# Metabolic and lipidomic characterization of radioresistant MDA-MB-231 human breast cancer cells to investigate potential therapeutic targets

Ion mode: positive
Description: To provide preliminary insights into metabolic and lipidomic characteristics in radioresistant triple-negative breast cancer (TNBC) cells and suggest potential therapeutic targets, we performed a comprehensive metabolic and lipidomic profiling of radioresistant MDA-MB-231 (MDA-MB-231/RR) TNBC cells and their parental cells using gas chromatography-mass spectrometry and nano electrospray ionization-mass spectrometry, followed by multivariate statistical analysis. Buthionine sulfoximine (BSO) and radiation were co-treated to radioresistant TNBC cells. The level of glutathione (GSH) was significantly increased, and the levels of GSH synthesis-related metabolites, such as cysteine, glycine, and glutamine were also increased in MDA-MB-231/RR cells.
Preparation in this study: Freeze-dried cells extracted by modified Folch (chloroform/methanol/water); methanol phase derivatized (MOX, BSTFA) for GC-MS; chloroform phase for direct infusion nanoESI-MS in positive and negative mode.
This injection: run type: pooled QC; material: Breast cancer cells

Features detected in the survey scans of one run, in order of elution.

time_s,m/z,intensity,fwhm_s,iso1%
1,504.6,2.4e4,5,-
1,562.7,2.7e4,1,-
1,1032.8,2.2e4,4,-
1,680.1,2.1e4,3,-
1,578.5,3.5e4,2,-
1,611.0,3.3e4,3,-
1,563.8,2.2e4,1,-
1,642.4,2.2e4,1,-
1,748.2,2.2e4,4,-
1,640.4,1.9e4,1,-
1,781.5,1.8e4,4,-
1,532.6,2.3e4,2,-
1,816.4,2.0e4,0,-
1,879.9,1.8e4,1,-
1,1167.9,1.8e4,1,-
1,844.1,1.7e4,4,-
1,721.1,2.2e4,1,-
1,622.9,1.9e4,4,-
1,590.2,1.8e4,1,-
1,619.1,1.8e4,1,-
2,896.1,2.7e4,3,-
2,612.1,2.3e4,1,-
2,671.8,1.9e4,1,-
2,610.4,3.5e4,5,-
2,836.6,2.3e4,5,-
2,841.1,2.2e4,2,-
2,1031.4,2.1e4,2,-
2,794.6,2.1e4,2,-
2,628.1,1.9e4,1,-
2,703.7,2.2e4,2,-
2,615.6,1.9e4,2,-
2,688.1,1.9e4,3,64
2,895.3,3.2e4,3,-
2,814.6,2.6e4,2,-
2,1036.8,2.4e4,2,-
2,1059.1,2.1e4,1,-
2,744.7,1.9e4,1,-
2,590.8,1.9e4,8,-
2,619.4,1.8e4,2,-
2,1086.8,1.7e4,4,-
2,598.4,2.3e4,4,-
2,1070.3,1.8e4,1,-
2,837.9,1.7e4,1,85
2,831.0,1.7e4,1,-
2,576.3,2.8e4,2,-
2,706.7,2.4e4,2,69
2,831.7,2.3e4,2,-
2,837.5,2.0e4,1,-
2,774.7,3.3e4,4,-
2,799.0,3.1e4,3,-
2,768.5,2.7e4,5,-
2,808.8,2.4e4,3,-
2,1168.2,2.3e4,2,-
2,1019.5,2.2e4,1,-
2,1041.3,2.0e4,2,-
2,793.1,2.0e4,2,-
2,533.3,2.0e4,4,-
2,807.0,1.7e4,2,-
2,758.0,3.2e4,1,-
2,789.8,3.1e4,4,-
2,986.5,2.6e4,4,69
2,1033.5,2.5e4,2,-
2,823.3,2.4e4,3,-
2,730.6,2.4e4,3,-
2,815.9,2.2e4,2,-
2,823.9,2.1e4,1,-
2,704.0,2.1e4,1,-
2,773.1,2.0e4,2,-
2,1043.8,2.0e4,4,-
2,1039.1,1.8e4,2,-
2,849.8,1.8e4,1,-
2,1059.3,1.8e4,1,104
2,797.3,1.7e4,3,-
2,1034.9,3.4e4,2,-
2,817.5,3.0e4,16,-
2,718.3,2.5e4,3,-
2,597.9,2.2e4,2,-
2,522.4,2.0e4,11,-
2,791.5,2.0e4,2,-
2,565.0,1.9e4,4,-
2,613.4,1.8e4,1,-
2,686.4,1.8e4,1,-
2,706.1,1.8e4,2,-
3,1036.4,3.4e4,4,-
3,831.5,3.1e4,1,-
3,825.2,2.7e4,2,77
3,783.7,2.6e4,3,-
3,822.3,2.5e4,2,-
3,484.8,2.3e4,4,-
3,842.3,2.1e4,2,-
3,596.2,2.0e4,3,-
3,639.2,1.8e4,2,-
3,1130.4,1.7e4,1,-
3,1168.3,2.5e4,3,-
3,562.8,3.0e4,1,-
3,831.9,2.4e4,2,-
3,793.6,2.2e4,2,-
3,1015.4,2.0e4,3,-
3,830.6,1.9e4,1,-
3,1032.5,1.8e4,1,-
3,631.1,1.8e4,3,-
3,624.0,1.7e4,4,-
3,784.8,3.6e4,1,-
3,592.3,2.4e4,4,-
3,896.8,2.1e4,2,-
3,814.2,1.9e4,3,-
3,671.2,1.9e4,3,-
3,748.8,1.8e4,3,-
3,507.2,2.6e4,1,-
3,745.4,2.5e4,4,-
3,601.1,2.3e4,2,-
3,686.3,1.9e4,3,-
3,773.6,1.7e4,2,-
3,759.6,3.5e4,3,-
3,796.9,2.8e4,2,-
3,744.5,2.2e4,5,-
3,537.2,2.0e4,4,-
3,811.5,1.9e4,2,-
3,918.1,1.8e4,1,-
3,766.3,1.7e4,4,-
3,1042.2,1.7e4,2,-
3,733.7,3.3e4,3,-
3,609.9,3.3e4,2,-
3,815.2,2.8e4,3,-
3,579.7,2.5e4,4,-
3,805.6,2.2e4,2,-
3,719.7,2.1e4,4,-
3,642.9,2.1e4,3,-
3,825.6,2.0e4,4,-
3,485.1,1.9e4,5,-
3,850.4,1.8e4,3,-
3,910.6,1.8e4,2,-
3,812.5,2.2e4,3,-
3,597.0,1.9e4,4,-
4,758.1,2.9e4,2,-
4,985.1,2.5e4,2,-
4,1033.7,2.4e4,2,-
4,706.7,2.3e4,1,-
4,1169.2,1.9e4,9,68
4,808.1,1.7e4,2,-
4,746.7,3.2e4,2,-
4,594.0,2.5e4,2,-
4,810.7,2.4e4,4,-
4,769.5,2.2e4,4,-
4,480.6,2.1e4,6,-
4,807.4,1.8e4,5,-
4,897.6,1.7e4,1,-
4,720.0,3.3e4,2,-
4,1033.9,2.2e4,2,-
4,607.5,2.1e4,5,-
4,565.1,2.1e4,6,-
4,532.3,3.6e4,4,-
4,985.8,2.1e4,2,-
4,641.2,1.9e4,4,-
4,680.1,1.8e4,7,-
4,1041.2,1.8e4,3,-
4,735.7,1.7e4,1,-
4,1014.6,2.9e4,3,-
4,894.8,2.7e4,2,-
4,718.5,2.6e4,7,-
4,733.1,2.1e4,2,-
4,590.9,1.8e4,15,-
4,537.2,2.1e4,8,-
4,836.2,1.9e4,2,-
4,814.0,1.9e4,1,-
4,1037.0,2.4e4,3,-
4,687.0,2.3e4,3,-
4,610.8,3.6e4,6,-
4,800.1,3.3e4,2,-
4,671.4,2.1e4,2,-
4,590.3,2.1e4,1,-
4,1041.8,1.9e4,1,94
4,918.0,1.8e4,1,-
4,1081.7,1.8e4,2,-
5,720.6,3.2e4,3,-
5,808.6,2.8e4,5,-
5,1035.1,2.5e4,7,-
5,615.1,2.5e4,5,-
5,683.8,2.2e4,5,-
5,676.2,1.9e4,4,-
5,792.8,1.8e4,1,-
5,722.4,1.7e4,1,-
5,818.3,3.4e4,7,-
5,504.6,2.1e4,3,-
5,1056.7,1.9e4,1,57
5,1093.9,1.9e4,1,-
5,1168.3,1.9e4,4,-
5,944.0,1.8e4,1,-
5,617.0,1.8e4,4,-
5,897.2,1.8e4,4,-
5,777.1,1.7e4,2,-
5,796.3,2.6e4,3,-
5,814.8,2.3e4,3,-
5,834.7,2.1e4,4,-
5,1168.6,1.9e4,2,-
5,1019.0,1.9e4,3,-
5,1033.2,1.8e4,2,-
5,616.7,2.0e4,4,-
5,658.7,2.0e4,1,-
5,757.8,1.9e4,3,-
5,807.5,1.8e4,1,-
5,609.5,2.7e4,4,-
5,685.2,2.5e4,3,-
5,1009.7,2.1e4,1,-
5,624.9,2.3e4,1,-
5,833.0,2.3e4,4,-
5,577.8,2.1e4,3,-
5,564.3,2.0e4,2,-
5,748.7,1.8e4,3,-
5,508.6,2.2e4,2,-
5,985.2,2.5e4,3,-
5,611.3,1.8e4,1,-
6,822.5,1.7e4,1,-
6,630.8,1.8e4,2,-
6,615.0,2.3e4,4,-
6,896.4,2.5e4,5,-
6,833.1,2.1e4,2,-
6,523.1,1.7e4,5,-
7,685.1,1.9e4,1,-
7,841.0,1.7e4,3,-
7,744.4,1.8e4,6,-
7,1168.8,1.8e4,4,107
7,1034.8,2.1e4,3,-
7,799.3,2.3e4,3,-
7,684.3,1.8e4,3,-
7,768.6,2.4e4,1,54
7,831.8,1.9e4,8,-
7,842.9,1.9e4,3,-
7,775.5,1.9e4,4,-
7,748.3,1.8e4,2,-
7,824.3,1.7e4,6,-
7,608.2,2.8e4,8,-
7,746.4,2.7e4,2,-
7,1008.9,2.7e4,6,-
7,895.8,2.4e4,3,-
7,734.1,1.8e4,3,-
7,719.4,1.8e4,11,-
8,1014.2,2.3e4,4,-
8,815.9,2.3e4,4,-
8,799.3,2.0e4,4,-
8,761.8,3.3e4,2,64
8,790.6,2.0e4,4,71
8,1072.0,1.8e4,2,-
8,579.2,2.5e4,2,-
8,814.5,2.2e4,2,-
8,577.1,2.0e4,4,-
8,835.5,1.9e4,3,59
8,811.5,1.9e4,4,77
8,777.0,1.8e4,1,-
8,1010.2,3.6e4,3,-
8,685.1,2.2e4,2,-
8,835.1,2.1e4,3,-
8,796.1,2.0e4,14,-
8,614.8,1.9e4,10,-
8,813.5,1.9e4,6,-
8,626.7,2.2e4,2,-
8,626.9,2.1e4,7,-
8,823.2,2.0e4,2,-
8,810.1,1.9e4,4,-
8,775.1,1.8e4,3,-
8,783.1,1.7e4,5,-
8,833.0,3.1e4,3,-
8,833.3,2.5e4,2,-
8,577.8,2.4e4,10,-
8,684.1,2.3e4,6,-
8,897.5,2.0e4,1,-
8,1025.9,1.7e4,2,-
8,959.8,1.9e4,2,-
8,809.6,1.8e4,3,-
8,704.7,1.7e4,4,57
8,562.7,2.7e4,1,-
8,790.4,2.6e4,2,-
8,718.8,2.0e4,5,-
8,592.0,1.9e4,4,-
8,639.2,1.7e4,1,-
9,1013.7,3.5e4,2,-
9,508.6,2.7e4,4,-
9,609.8,2.7e4,7,-
9,810.6,2.2e4,4,-
9,624.7,2.0e4,4,-
9,1058.5,1.7e4,2,-
9,768.6,1.7e4,1,-
9,817.0,3.5e4,4,-
9,820.1,3.3e4,7,-
9,795.6,2.1e4,2,-
9,706.6,2.1e4,5,67
9,832.1,2.0e4,10,-
9,735.0,1.8e4,3,-
9,718.1,1.8e4,4,-
9,640.7,1.7e4,1,-
9,680.3,3.1e4,1,-
9,1168.5,2.0e4,5,-
9,821.5,2.0e4,4,83
9,594.8,3.6e4,11,-
9,578.6,3.6e4,6,61
9,832.7,2.7e4,1,80
9,895.6,2.6e4,8,-
9,734.5,2.3e4,6,-
9,615.8,1.8e4,2,-
9,768.5,2.5e4,8,-
9,522.5,2.2e4,2,-
9,593.8,2.1e4,11,-
9,616.9,2.0e4,6,-
9,592.7,3.0e4,7,-
9,720.8,2.7e4,1,-
9,704.4,2.2e4,7,-
9,776.2,1.9e4,6,-
9,532.2,3.6e4,4,40
9,800.0,2.8e4,3,-
9,687.4,2.0e4,6,-
9,836.4,1.7e4,3,-
10,734.5,2.8e4,7,-
10,811.8,1.9e4,4,-
10,1169.4,2.8e4,4,-
10,747.4,2.1e4,9,-
10,774.6,2.0e4,5,-
10,1062.6,1.7e4,1,-
10,746.5,2.7e4,4,-
10,825.1,2.5e4,2,52
10,623.4,1.8e4,7,-
10,772.8,1.8e4,7,-
10,820.5,2.6e4,2,54
10,985.3,2.5e4,2,-
10,564.0,2.0e4,2,-
10,816.1,1.9e4,4,-
10,703.0,1.8e4,3,-
10,747.8,1.8e4,3,-
10,798.6,2.0e4,7,-
10,576.3,1.9e4,1,-
10,1042.5,1.9e4,9,-
10,768.1,1.9e4,1,-
10,782.5,2.9e4,5,-
10,532.4,2.6e4,2,-
10,1168.3,2.3e4,3,-
10,810.2,1.8e4,5,-
10,762.6,2.5e4,4,-
10,823.1,2.3e4,1,-
10,703.4,2.3e4,6,-
10,810.8,1.7e4,4,-
10,684.1,2.6e4,4,-
10,594.3,2.4e4,1,-
11,833.7,1.8e4,6,-
11,632.9,1.7e4,4,-
11,790.0,2.2e4,2,-
11,806.5,2.1e4,5,-
11,718.5,1.9e4,3,69
11,508.6,2.6e4,5,-
11,744.5,2.1e4,5,-
11,896.0,3.1e4,4,-
11,808.5,2.4e4,6,-
11,563.3,3.2e4,1,-
11,895.3,2.5e4,5,-
11,627.0,2.0e4,4,-
11,578.7,2.8e4,4,-
11,768.5,2.4e4,5,-
11,833.0,2.2e4,8,-
11,733.3,2.1e4,1,70
11,480.7,1.9e4,6,-
11,823.2,1.9e4,1,-
12,768.4,2.8e4,5,-
12,522.4,2.4e4,16,-
12,805.5,2.1e4,5,-
12,809.3,2.1e4,7,-
12,984.9,1.8e4,2,-
12,613.4,1.7e4,3,-
12,687.2,2.0e4,1,-
12,564.3,2.7e4,4,-
12,504.5,2.0e4,3,-
12,606.7,1.9e4,6,-
12,706.5,1.9e4,5,-
12,1033.6,1.7e4,8,-
12,759.7,2.6e4,3,-
12,815.6,2.1e4,6,-
12,615.0,2.3e4,6,-
12,805.0,3.2e4,8,-
12,832.8,2.4e4,3,-
12,799.2,2.0e4,3,-
12,686.1,1.9e4,7,-
12,576.2,2.5e4,4,-
12,677.1,1.8e4,8,68
12,810.9,2.2e4,4,-
12,798.8,2.2e4,7,-
12,522.8,2.1e4,3,-
12,812.6,1.9e4,5,-
12,986.5,1.9e4,5,-
12,523.6,1.8e4,4,-
13,759.9,3.2e4,3,-
13,815.0,2.4e4,12,-
13,759.0,3.4e4,5,-
13,746.5,2.8e4,6,-
13,817.0,2.8e4,10,-
13,1035.0,2.3e4,7,-
13,822.7,2.1e4,7,-
13,639.3,1.8e4,5,-
13,608.6,3.2e4,9,-
13,523.1,1.9e4,3,52
13,563.7,2.1e4,1,-
13,607.4,2.0e4,2,-
13,985.4,2.2e4,4,-
13,783.8,2.1e4,7,-
